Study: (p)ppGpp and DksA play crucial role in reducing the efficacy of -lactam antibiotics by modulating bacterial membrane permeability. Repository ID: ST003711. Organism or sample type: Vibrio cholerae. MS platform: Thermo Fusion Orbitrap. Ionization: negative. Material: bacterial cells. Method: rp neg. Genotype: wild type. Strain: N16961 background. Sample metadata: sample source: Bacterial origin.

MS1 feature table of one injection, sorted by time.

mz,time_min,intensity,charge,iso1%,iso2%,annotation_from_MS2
281.003,8.97,4.5e4,-,-,-,
329.004,8.97,4.4e4,-,-,-,
253.108,9.00,5.8e4,-,-,-,C13H17O5-
306.998,9.00,5.1e4,-,-,-,
344.979,9.03,9.0e4,-,-,-,
320.998,9.03,5.5e4,-,-,-,
245.002,9.03,5.4e4,-,-,-,
251.093,9.06,1.8e5,-,-,-,C13H15O5-
256.986,9.06,1.7e5,-,-,-,
259.001,9.06,1.0e5,-,-,-,
280.983,9.06,5.9e4,-,-,-,
378.919,9.06,5.8e4,-,-,-,
361.010,9.06,5.7e4,-,-,-,
333.938,9.06,5.0e4,-,-,-,
343.004,9.06,4.8e4,-,-,-,
419.032,9.06,4.1e4,-,-,-,
265.951,9.06,3.9e4,-,-,-,
423.007,9.09,1.2e5,-,-,-,
437.023,9.09,7.0e4,-,-,-,
305.003,9.09,6.7e4,-,-,-,
483.008,9.09,4.6e4,-,-,-,
300.992,9.09,4.2e4,-,-,-,
451.002,9.09,4.2e4,-,-,-,
433.012,9.09,3.8e4,-,-,-,
376.985,9.12,1.1e5,-,-,-,
455.014,9.12,9.5e4,-,-,-,
379.001,9.12,6.5e4,-,-,-,
353.004,9.12,5.5e4,-,-,-,
282.982,9.14,1.3e5,-,-,-,
328.988,9.14,7.1e4,-,-,-,
374.990,9.14,4.6e4,-,-,-,
382.995,9.14,3.7e4,-,-,-,
465.018,9.14,3.7e4,-,-,-,
469.029,9.17,6.3e4,-,-,-,
346.994,9.17,5.4e4,-,-,-,
294.982,9.17,4.0e4,-,-,-,
332.998,9.17,3.9e4,-,-,-,
468.993,9.17,3.9e4,-,-,-,
302.987,9.17,3.6e4,-,-,-,
284.997,9.17,3.6e4,-,-,-,
314.989,9.20,2.5e5,-,-,-,
440.998,9.20,1.1e5,1,10,-,
408.992,9.20,1.1e5,1,12,-,
360.994,9.20,6.5e4,-,-,-,
451.039,9.20,3.6e4,-,-,-,
193.087,9.23,6.5e5,-,-,-,C11H13O3-
274.976,9.23,1.3e5,-,-,-,
403.001,9.23,4.8e4,-,-,-,
426.982,9.23,4.5e4,-,-,-,
253.145,9.26,4.7e5,-,-,-,
251.093,9.26,2.5e5,-,-,-,
207.103,9.26,2.3e5,-,-,-,
298.993,9.26,4.4e4,-,-,-,
338.989,9.29,5.8e4,-,-,-,
370.995,9.29,5.5e4,-,-,-,
500.999,9.29,4.3e4,-,-,-,
322.994,9.32,7.6e4,-,-,-,
324.989,9.32,4.7e4,-,-,-,
350.989,9.32,4.4e4,-,-,-,
505.011,9.35,1.1e5,1,14,-,
480.310,9.35,1.1e5,1,24,-,
473.004,9.35,9.7e4,1,12,-,
487.020,9.35,8.7e4,-,-,-,
523.001,9.35,8.6e4,-,-,-,
537.017,9.35,7.6e4,-,-,-,
519.026,9.35,6.5e4,-,-,-,
343.000,9.35,6.0e4,-,-,-,
467.014,9.35,5.3e4,-,-,-,
551.032,9.35,5.1e4,-,-,-,
337.009,9.35,5.0e4,-,-,-,
394.976,9.35,4.8e4,-,-,-,
435.007,9.35,4.7e4,-,-,-,
325.009,9.35,4.6e4,-,-,-,
420.992,9.35,4.4e4,-,-,-,
318.982,9.35,4.3e4,-,-,-,
501.035,9.35,4.2e4,-,-,-,
533.005,9.35,4.0e4,-,-,-,
417.017,9.35,3.8e4,-,-,-,
515.015,9.35,3.8e4,-,-,-,
415.001,9.35,3.7e4,-,-,-,
447.007,9.35,3.7e4,-,-,-,
411.007,9.35,3.6e4,-,-,-,
490.995,9.38,7.1e4,-,-,-,
355.000,9.38,6.7e4,-,-,-,
458.989,9.38,6.7e4,-,-,-,
229.145,9.38,4.4e4,-,-,-,
334.993,9.38,4.2e4,-,-,-,
396.991,9.41,5.0e4,-,-,-,
420.251,9.44,1.0e7,1,24,3,C22H34N3O5-
374.245,9.44,1.6e6,1,22,-,C21H32N3O3-
410.222,9.44,4.8e5,1,21,30,
437.241,9.44,4.8e5,1,26,-,
506.197,9.47,4.9e4,-,-,-,
517.010,9.50,4.5e4,-,-,-,
388.986,9.50,4.1e4,-,-,-,
375.006,9.50,4.1e4,-,-,-,
309.171,9.53,7.7e4,-,-,-,
392.997,9.53,4.9e4,-,-,-,
583.039,9.53,4.6e4,-,-,-,
508.986,9.53,4.0e4,-,-,-,
